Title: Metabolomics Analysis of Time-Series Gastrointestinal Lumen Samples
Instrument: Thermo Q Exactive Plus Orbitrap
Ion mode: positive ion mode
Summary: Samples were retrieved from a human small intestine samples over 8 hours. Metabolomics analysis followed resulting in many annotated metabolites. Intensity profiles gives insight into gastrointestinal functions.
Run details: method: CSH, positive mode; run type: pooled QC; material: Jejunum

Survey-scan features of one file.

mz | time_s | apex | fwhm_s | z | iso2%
154.376 | 421 | 2.0e5 | 4 | - | -
785.235 | 421 | 1.8e5 | 4 | - | -
682.637 | 421 | 1.2e6 | 5 | 1 | 14
697.656 | 421 | 8.0e5 | 4 | 1 | -
685.501 | 421 | 7.9e5 | 4 | 1 | -
596.600 | 421 | 3.7e5 | 7 | 1 | -
701.685 | 421 | 2.9e5 | 5 | 1 | -
753.489 | 421 | 2.6e5 | 4 | - | -
675.473 | 421 | 2.0e5 | 3 | - | -
889.465 | 421 | 1.7e5 | 3 | - | -
642.597 | 422 | 5.8e5 | 5 | - | -
690.533 | 422 | 1.8e5 | 2 | - | -
313.275 | 423 | 5.6e5 | 5 | 1 | -
343.333 | 423 | 3.8e5 | 18 | - | -
706.601 | 423 | 6.5e5 | 4 | 1 | -
135.102 | 423 | 5.4e5 | 221 | - | -
683.525 | 423 | 3.1e5 | 4 | - | -
594.548 | 423 | 2.8e5 | 5 | - | -
748.649 | 423 | 1.8e5 | 3 | - | -
198.178 | 424 | 3.4e5 | 36 | 1 | -
341.318 | 424 | 2.9e5 | 19 | - | -
622.578 | 424 | 2.2e5 | 7 | 1 | -
140.069 | 424 | 1.6e5 | 8 | - | -
678.570 | 424 | 9.8e5 | 5 | 1 | -
142.004 | 424 | 4.1e5 | 12 | - | -
281.268 | 424 | 2.1e5 | 5 | - | -
773.488 | 424 | 1.7e5 | 3 | - | -
652.590 | 424 | 9.0e5 | 5 | - | -
701.489 | 424 | 5.8e5 | 6 | 1 | 38
214.030 | 424 | 5.3e5 | 6 | - | -
679.601 | 424 | 5.1e5 | 5 | - | -
166.648 | 424 | 4.8e5 | 4 | - | -
274.275 | 424 | 4.5e5 | 46 | - | -
171.150 | 424 | 3.6e5 | 344 | - | -
915.481 | 424 | 3.5e5 | 7 | - | -
350.256 | 424 | 3.0e5 | 9 | - | -
166.653 | 424 | 2.9e5 | 4 | - | -
298.275 | 424 | 2.4e5 | 5 | - | -
385.381 | 424 | 2.4e5 | 10 | - | -
837.465 | 424 | 2.2e5 | 6 | - | -
366.374 | 424 | 1.8e5 | 5 | - | -
159.645 | 425 | 1.1e6 | 4 | - | -
214.033 | 425 | 7.5e5 | 24 | - | -
779.505 | 425 | 6.7e5 | 6 | 1 | -
160.879 | 425 | 5.6e5 | 5 | - | -
159.896 | 425 | 4.4e5 | 4 | - | -
160.884 | 425 | 3.8e5 | 6 | - | -
140.561 | 425 | 2.4e5 | 4 | - | -
166.899 | 425 | 2.3e5 | 4 | - | -
140.450 | 425 | 2.1e5 | 4 | - | -
159.891 | 425 | 6.6e5 | 4 | - | -
638.867 | 425 | 3.9e5 | 4 | 1 | -
195.158 | 425 | 3.9e5 | 344 | - | -
638.270 | 425 | 3.2e5 | 4 | - | -
161.130 | 425 | 2.4e5 | 5 | - | -
680.624 | 426 | 9.0e5 | 5 | 1 | -
847.493 | 426 | 5.7e5 | 5 | 1 | -
283.264 | 426 | 4.7e5 | 4 | - | -
594.584 | 426 | 4.5e5 | 5 | 1 | -
653.594 | 426 | 3.7e5 | 4 | - | -
1034.813 | 426 | 2.5e5 | 7 | - | -
784.669 | 426 | 2.1e5 | 3 | - | -
593.620 | 426 | 5.4e5 | 4 | 1 | -
236.169 | 426 | 5.3e5 | 5 | - | -
214.071 | 426 | 3.3e5 | 15 | - | -
265.254 | 426 | 2.7e5 | 4 | - | -
214.106 | 427 | 5.2e5 | 52 | - | -
570.545 | 427 | 2.6e5 | 5 | - | -
359.328 | 427 | 2.0e5 | 12 | - | -
214.036 | 427 | 3.8e5 | 3 | - | -
297.263 | 427 | 2.1e5 | 7 | - | -
705.500 | 427 | 1.9e5 | 5 | - | -
564.582 | 427 | 1.7e5 | 4 | - | -
196.181 | 428 | 1.8e5 | 10 | - | -
534.453 | 428 | 1.6e5 | 5 | - | -
635.668 | 428 | 1.7e5 | 2 | - | -
401.375 | 428 | 1.6e5 | 9 | - | -
663.456 | 428 | 1.5e5 | 7 | - | -
125.108 | 428 | 5.7e5 | 140 | - | -
616.567 | 428 | 1.8e5 | 3 | - | -
411.400 | 428 | 1.8e5 | 4 | - | -
438.350 | 429 | 4.3e5 | 107 | - | -
1033.809 | 429 | 3.4e5 | 9 | - | -
294.244 | 429 | 2.2e5 | 3 | - | -
922.774 | 429 | 2.5e5 | 8 | 1 | -
383.365 | 429 | 2.0e5 | 6 | - | -
159.027 | 429 | 1.6e5 | 6 | - | -
196.160 | 431 | 1.7e5 | 10 | - | -
646.616 | 431 | 1.6e5 | 3 | - | -
463.450 | 431 | 7.3e5 | 5 | 1 | -
801.688 | 431 | 2.5e5 | 4 | 1 | -
669.546 | 432 | 4.3e5 | 4 | 1 | -
927.730 | 432 | 4.1e5 | 5 | 1 | -
664.627 | 432 | 3.3e5 | 6 | - | -
664.591 | 432 | 2.4e5 | 5 | - | -
950.806 | 432 | 2.2e5 | 4 | 1 | -
668.598 | 432 | 1.9e5 | 3 | 1 | -
750.562 | 432 | 1.6e5 | 3 | - | -
556.863 | 432 | 1.5e5 | 4 | - | -
678.642 | 433 | 2.2e5 | 5 | 1 | -
214.151 | 433 | 5.0e5 | 8 | - | -
599.504 | 433 | 7.7e5 | 4 | 1 | -
622.580 | 433 | 6.6e5 | 5 | 1 | 8
594.548 | 433 | 4.7e5 | 5 | 1 | -
295.265 | 433 | 3.1e5 | 6 | 1 | -
198.196 | 433 | 1.5e5 | 3 | - | -
814.680 | 434 | 3.5e5 | 5 | 1 | 11
665.630 | 434 | 1.5e5 | 4 | - | -
836.663 | 435 | 9.7e5 | 5 | 1 | 18
214.036 | 436 | 4.8e5 | 5 | - | -
139.124 | 437 | 8.4e5 | 37 | - | -
698.258 | 437 | 3.0e5 | 4 | 1 | 50
214.030 | 437 | 5.2e5 | 6 | - | -
258.151 | 437 | 1.9e5 | 26 | - | -
868.689 | 438 | 6.0e5 | 4 | 1 | 19
605.514 | 438 | 4.0e5 | 4 | 1 | -
142.004 | 438 | 3.9e5 | 8 | - | -
466.887 | 438 | 2.3e5 | 149 | - | -
846.707 | 438 | 3.2e5 | 5 | 1 | -
214.113 | 438 | 1.5e5 | 3 | - | -
214.151 | 439 | 4.7e5 | 4 | - | -
529.464 | 441 | 5.1e5 | 4 | 1 | -
666.570 | 441 | 4.2e5 | 4 | 1 | -
214.067 | 441 | 2.0e5 | 8 | - | -
593.601 | 441 | 7.9e5 | 5 | 1 | 14
626.575 | 441 | 6.0e5 | 5 | 1 | 8
671.525 | 441 | 5.6e5 | 4 | 1 | 18
647.504 | 441 | 5.1e5 | 5 | 1 | 9
694.602 | 441 | 4.7e5 | 5 | 1 | -
615.583 | 441 | 3.7e5 | 4 | 1 | -
694.721 | 441 | 3.5e5 | 4 | 1 | -
638.659 | 441 | 3.1e5 | 5 | 1 | -
680.706 | 441 | 2.9e5 | 4 | 1 | -
591.538 | 441 | 2.2e5 | 4 | 1 | -
159.012 | 442 | 1.2e6 | 212 | - | -
654.606 | 442 | 2.2e5 | 5 | 1 | -
214.036 | 442 | 5.0e5 | 3 | - | -
214.068 | 443 | 2.2e5 | 3 | - | -
1021.809 | 443 | 1.8e5 | 5 | - | -
787.604 | 444 | 4.8e5 | 7 | 1 | 20
657.546 | 444 | 4.5e5 | 4 | 1 | -
139.124 | 445 | 7.6e5 | 16 | - | -
667.530 | 445 | 6.7e5 | 5 | 1 | 13
369.353 | 445 | 3.0e5 | 5 | 1 | -
662.575 | 445 | 2.4e5 | 4 | - | -
820.667 | 445 | 2.2e5 | 4 | 1 | -
852.693 | 446 | 1.9e5 | 4 | 1 | -
214.071 | 446 | 3.1e5 | 14 | - | -
213.229 | 446 | 2.0e5 | 16 | - | -
871.578 | 447 | 7.6e5 | 4 | 1 | 21
690.607 | 447 | 2.5e5 | 4 | 1 | -
252.047 | 447 | 1.9e5 | 27 | - | -
630.583 | 447 | 3.2e5 | 5 | 1 | -
422.328 | 448 | 1.8e5 | 8 | - | -
608.600 | 448 | 1.6e5 | 5 | - | -
214.068 | 448 | 2.0e5 | 6 | - | -
196.162 | 448 | 1.5e5 | 22 | - | -
804.550 | 449 | 2.5e5 | 26 | - | -
142.004 | 450 | 3.7e5 | 17 | - | -
173.079 | 450 | 2.0e5 | 22 | - | -
815.703 | 451 | 2.7e5 | 6 | 1 | -
619.530 | 451 | 1.9e5 | 3 | - | -
151.097 | 451 | 1.9e5 | 30 | - | -
654.570 | 452 | 4.5e5 | 5 | 1 | -
659.525 | 452 | 4.5e5 | 4 | 1 | -
214.113 | 452 | 1.7e5 | 5 | - | -
366.375 | 452 | 1.5e5 | 10 | - | -
810.684 | 454 | 2.4e5 | 5 | 1 | -
596.564 | 454 | 1.5e5 | 3 | - | -
701.515 | 454 | 7.5e5 | 5 | 1 | 17
214.958 | 454 | 1.9e5 | 16 | - | -
624.596 | 454 | 1.8e5 | 4 | - | -
764.680 | 455 | 4.1e5 | 5 | 1 | -
828.696 | 455 | 5.9e5 | 5 | 1 | -
750.664 | 455 | 4.9e5 | 5 | 1 | 11
278.895 | 455 | 1.6e5 | 56 | - | -
198.181 | 455 | 2.7e5 | 2 | - | -
859.648 | 455 | 2.1e5 | 3 | 1 | -
214.147 | 456 | 7.8e5 | 12 | - | -
859.256 | 456 | 5.4e5 | 5 | 1 | 73
334.237 | 456 | 1.7e5 | 19 | - | -
214.067 | 456 | 2.2e5 | 6 | - | -
398.899 | 456 | 1.7e5 | 8 | - | -
579.537 | 457 | 2.0e5 | 4 | - | -
873.271 | 457 | 1.8e5 | 3 | 1 | -
871.577 | 457 | 1.6e5 | 4 | - | -
130.162 | 457 | 1.5e5 | 7 | - | -
576.538 | 458 | 1.6e5 | 4 | 1 | -
635.504 | 458 | 6.2e5 | 5 | 1 | -
614.575 | 458 | 5.2e5 | 5 | 1 | 7
214.144 | 458 | 4.0e5 | 6 | - | -
1009.809 | 458 | 3.4e5 | 4 | 1 | 17
214.071 | 458 | 3.0e5 | 3 | - | -
797.630 | 458 | 2.0e5 | 4 | 1 | -
214.035 | 459 | 7.4e5 | 13 | 1 | -
1216.070 | 459 | 1.6e5 | 1 | - | -
196.181 | 459 | 1.7e5 | 22 | - | -
1243.089 | 460 | 1.7e5 | 2 | - | -
139.124 | 461 | 7.8e5 | 19 | - | -
214.071 | 461 | 2.8e5 | 6 | - | -
605.552 | 461 | 3.8e5 | 4 | 1 | -
724.684 | 461 | 3.0e5 | 4 | 1 | -
661.520 | 462 | 1.2e6 | 5 | 1 | 16
214.030 | 462 | 4.6e5 | 2 | - | -
1268.102 | 462 | 2.3e5 | 4 | 1 | 50
710.669 | 462 | 2.1e5 | 5 | 1 | -
713.533 | 462 | 1.9e5 | 5 | 1 | -
422.328 | 462 | 1.8e5 | 5 | - | -
668.622 | 462 | 9.6e5 | 4 | 1 | -
1035.825 | 462 | 3.8e5 | 5 | 1 | 28
196.181 | 463 | 1.7e5 | 6 | - | -
648.555 | 463 | 1.6e5 | 4 | - | -
666.606 | 463 | 6.2e5 | 5 | 1 | -
687.536 | 463 | 3.2e5 | 4 | 1 | -
694.638 | 463 | 2.7e5 | 4 | 1 | -
214.149 | 464 | 7.6e5 | 11 | - | -
436.329 | 464 | 2.6e5 | 10 | - | -
131.164 | 465 | 7.1e5 | 3 | - | -
648.632 | 465 | 4.5e5 | 4 | 1 | -
670.614 | 465 | 6.9e5 | 5 | 1 | 12
834.683 | 465 | 2.2e5 | 5 | 1 | -
214.065 | 465 | 2.0e5 | 9 | - | -
214.145 | 466 | 6.0e5 | 2 | - | -
644.598 | 467 | 9.6e5 | 5 | 1 | 13
622.616 | 467 | 6.0e5 | 5 | 1 | -
200.193 | 467 | 2.0e5 | 30 | - | -
604.605 | 467 | 1.7e5 | 4 | 1 | -
692.837 | 467 | 1.5e5 | 7 | - | -
196.181 | 467 | 1.7e5 | 16 | - | -
294.244 | 469 | 1.9e5 | 2 | - | -
635.483 | 470 | 5.9e5 | 6 | 1 | -
684.632 | 470 | 4.3e5 | 6 | 1 | 13
641.564 | 470 | 2.0e5 | 5 | - | -
698.648 | 470 | 3.1e5 | 6 | 1 | -
1010.791 | 470 | 2.1e5 | 6 | - | -
614.553 | 471 | 8.6e5 | 5 | 1 | -
679.566 | 471 | 2.6e5 | 5 | 1 | -
436.329 | 471 | 2.1e5 | 10 | - | -
1009.788 | 472 | 2.8e5 | 6 | - | -
214.145 | 473 | 6.6e5 | 7 | - | -
772.277 | 473 | 4.0e5 | 5 | 1 | 61
198.178 | 473 | 2.9e5 | 13 | - | -
252.047 | 474 | 2.9e5 | 31 | - | -
864.693 | 474 | 1.6e5 | 5 | - | -
214.037 | 474 | 5.8e5 | 4 | - | -
214.033 | 475 | 7.8e5 | 16 | - | -
288.923 | 476 | 5.9e5 | 202 | - | -
356.911 | 476 | 3.1e5 | 182 | - | -
769.454 | 476 | 2.4e5 | 4 | - | -
896.720 | 476 | 2.3e5 | 4 | 1 | -
633.546 | 476 | 2.1e5 | 4 | - | -
770.456 | 476 | 1.9e5 | 4 | 1 | -
139.124 | 477 | 7.3e5 | 3 | - | -
214.113 | 477 | 1.7e5 | 4 | - | -
214.151 | 478 | 5.8e5 | 6 | - | -
142.004 | 478 | 4.6e5 | 20 | - | -
214.081 | 480 | 1.3e6 | 66 | - | -
214.103 | 480 | 1.2e6 | 39 | - | -
653.566 | 482 | 5.2e5 | 5 | 1 | -
669.540 | 482 | 2.6e5 | 4 | 1 | -
214.117 | 482 | 1.8e5 | 4 | - | -
131.163 | 483 | 8.9e5 | 16 | - | -
214.036 | 483 | 6.0e5 | 2 | - | -
214.144 | 483 | 2.9e5 | 3 | - | -
856.706 | 483 | 2.1e5 | 4 | - | -
861.662 | 484 | 9.1e5 | 5 | 1 | 21
214.150 | 484 | 5.4e5 | 3 | - | -
350.256 | 486 | 1.6e5 | 15 | - | -
214.147 | 486 | 7.3e5 | 13 | - | -
658.614 | 486 | 4.9e5 | 5 | 1 | -
636.632 | 486 | 2.9e5 | 5 | 1 | -
214.068 | 486 | 2.1e5 | 9 | - | -
813.571 | 487 | 7.6e5 | 5 | 1 | 20
948.290 | 487 | 1.8e5 | 5 | - | -
214.036 | 487 | 4.5e5 | 3 | - | -
196.160 | 487 | 1.7e5 | 25 | - | -
933.275 | 488 | 5.8e5 | 5 | - | -
934.275 | 488 | 5.5e5 | 5 | 1 | 52
142.004 | 488 | 4.2e5 | 9 | - | -
198.178 | 488 | 3.2e5 | 6 | - | -
949.290 | 488 | 1.9e5 | 4 | 1 | -
304.262 | 488 | 1.6e5 | 16 | - | -
947.290 | 488 | 2.1e5 | 4 | - | -
142.004 | 489 | 3.7e5 | 10 | - | -
649.519 | 489 | 2.4e5 | 4 | 1 | -
369.353 | 489 | 1.8e5 | 5 | - | -
672.595 | 489 | 1.6e5 | 4 | - | -
856.727 | 489 | 1.6e5 | 5 | - | -
213.229 | 490 | 1.9e5 | 7 | - | -
214.148 | 491 | 7.7e5 | 21 | 1 | -
878.710 | 491 | 5.4e5 | 5 | 1 | -
214.030 | 491 | 4.9e5 | 6 | - | -
214.110 | 491 | 2.9e5 | 9 | - | -
334.237 | 493 | 1.8e5 | 33 | - | -
577.498 | 493 | 1.7e5 | 3 | - | -
214.102 | 494 | 1.2e6 | 25 | 1 | -
214.075 | 494 | 5.7e5 | 56 | - | -
1038.845 | 494 | 2.6e5 | 6 | - | -
196.181 | 494 | 1.8e5 | 4 | - | -
214.036 | 495 | 5.2e5 | 6 | - | -
602.862 | 495 | 1.5e5 | 6 | - | -
642.606 | 495 | 6.5e5 | 5 | 1 | -
198.178 | 495 | 2.5e5 | 3 | - | -
663.535 | 496 | 7.0e5 | 6 | 1 | 15
670.638 | 496 | 4.0e5 | 5 | 1 | -
1037.842 | 496 | 3.9e5 | 6 | - | -
224.202 | 496 | 2.2e5 | 169 | - | -
1272.132 | 496 | 1.9e5 | 3 | 1 | -
180.160 | 496 | 1.6e5 | 10 | - | -
607.569 | 496 | 2.9e5 | 5 | - | -
214.113 | 496 | 2.3e5 | 8 | - | -
214.065 | 496 | 2.0e5 | 12 | - | -
279.233 | 498 | 2.1e5 | 12 | - | -
214.151 | 498 | 4.8e5 | 6 | - | -
196.167 | 498 | 4.1e5 | 6 | - | -
675.584 | 498 | 1.5e5 | 5 | - | -
214.032 | 499 | 7.6e5 | 26 | 1 | -
668.622 | 499 | 4.0e5 | 5 | 1 | -
534.875 | 499 | 2.4e5 | 150 | - | -
214.958 | 499 | 1.5e5 | 4 | - | -
689.551 | 499 | 3.1e5 | 4 | 1 | -
849.662 | 500 | 1.8e5 | 4 | - | -
281.268 | 501 | 1.6e5 | 7 | - | -
139.124 | 502 | 8.2e5 | 18 | - | -
198.178 | 502 | 3.3e5 | 7 | - | -
196.160 | 502 | 1.6e5 | 10 | - | -
139.124 | 504 | 8.8e5 | 8 | - | -
673.632 | 504 | 3.9e5 | 5 | - | -
187.062 | 504 | 3.9e5 | 231 | - | -
410.858 | 504 | 1.8e5 | 6 | - | -
469.331 | 504 | 1.7e5 | 3 | - | -
214.068 | 504 | 2.4e5 | 4 | - | -
214.146 | 505 | 7.0e5 | 5 | - | -
672.629 | 505 | 6.6e5 | 5 | - | -
142.004 | 505 | 4.0e5 | 16 | - | -
650.648 | 505 | 4.0e5 | 5 | 1 | -
214.102 | 506 | 1.1e6 | 16 | 1 | -
846.297 | 506 | 4.3e5 | 4 | 1 | 56
214.115 | 509 | 1.6e5 | 9 | - | -
837.662 | 509 | 7.8e5 | 5 | 1 | 17
832.706 | 509 | 1.7e5 | 4 | 1 | -
913.750 | 509 | 2.2e5 | 4 | 1 | -
196.160 | 509 | 1.6e5 | 7 | - | -
214.102 | 510 | 1.1e6 | 26 | - | -
196.181 | 510 | 1.8e5 | 22 | - | -
139.124 | 511 | 8.6e5 | 30 | - | -
536.440 | 511 | 4.8e5 | 5 | 1 | -
436.329 | 511 | 2.3e5 | 27 | - | -
885.719 | 511 | 2.3e5 | 4 | 1 | -
858.722 | 511 | 2.1e5 | 5 | - | -
863.677 | 512 | 1.1e6 | 5 | 1 | 24
859.725 | 513 | 1.6e5 | 3 | - | -
864.729 | 514 | 1.7e5 | 5 | 1 | -
1007.294 | 515 | 4.8e5 | 4 | 1 | -
1021.309 | 515 | 2.5e5 | 4 | 1 | -
214.149 | 516 | 7.0e5 | 7 | - | -
1009.293 | 516 | 5.5e5 | 4 | 1 | 33
214.030 | 516 | 3.9e5 | 4 | - | -
258.151 | 517 | 2.4e5 | 57 | - | -
167.155 | 517 | 2.1e5 | 4 | - | -
142.004 | 519 | 3.8e5 | 4 | - | -
214.146 | 519 | 6.9e5 | 6 | - | -
196.160 | 519 | 1.6e5 | 11 | - | -
214.068 | 521 | 1.9e5 | 7 | - | -
142.004 | 521 | 4.0e5 | 15 | - | -
214.035 | 522 | 6.4e5 | 6 | - | -
213.229 | 522 | 2.0e5 | 7 | - | -
214.957 | 522 | 1.9e5 | 7 | - | -
214.149 | 522 | 7.5e5 | 8 | - | -
817.614 | 522 | 6.8e5 | 5 | 1 | 18
840.692 | 522 | 3.4e5 | 4 | 1 | -
812.659 | 523 | 3.8e5 | 5 | 1 | 24
214.029 | 523 | 3.1e5 | 7 | - | -
214.102 | 523 | 1.1e6 | 23 | - | -
895.683 | 523 | 2.2e5 | 4 | 1 | -
833.588 | 523 | 1.6e5 | 7 | 1 | -
214.075 | 524 | 4.8e5 | 20 | - | -
490.871 | 524 | 1.5e5 | 4 | - | -
436.329 | 526 | 2.3e5 | 13 | - | -
214.116 | 527 | 2.1e5 | 3 | - | -
220.935 | 528 | 2.6e5 | 138 | - | -
192.139 | 530 | 2.1e5 | 142 | - | -
214.065 | 530 | 1.7e5 | 7 | - | -
284.911 | 531 | 1.7e5 | 10 | - | -
214.150 | 531 | 5.4e5 | 3 | - | -
774.627 | 531 | 3.3e5 | 5 | - | -
469.331 | 531 | 2.0e5 | 20 | - | -
675.592 | 531 | 1.8e5 | 2 | 1 | -
140.069 | 531 | 1.5e5 | 9 | - | -
773.623 | 533 | 5.2e5 | 4 | - | -
789.598 | 533 | 3.9e5 | 5 | 1 | 14
142.004 | 535 | 3.7e5 | 6 | - | -
214.147 | 535 | 7.6e5 | 9 | 1 | -
214.037 | 535 | 3.6e5 | 5 | - | -
701.609 | 535 | 3.5e5 | 4 | 1 | 9
920.316 | 535 | 2.9e5 | 4 | 1 | 71
196.181 | 535 | 1.7e5 | 22 | - | -
424.898 | 536 | 2.4e5 | 155 | - | -
385.381 | 536 | 1.6e5 | 15 | - | -
626.351 | 537 | 1.8e5 | 9 | - | -
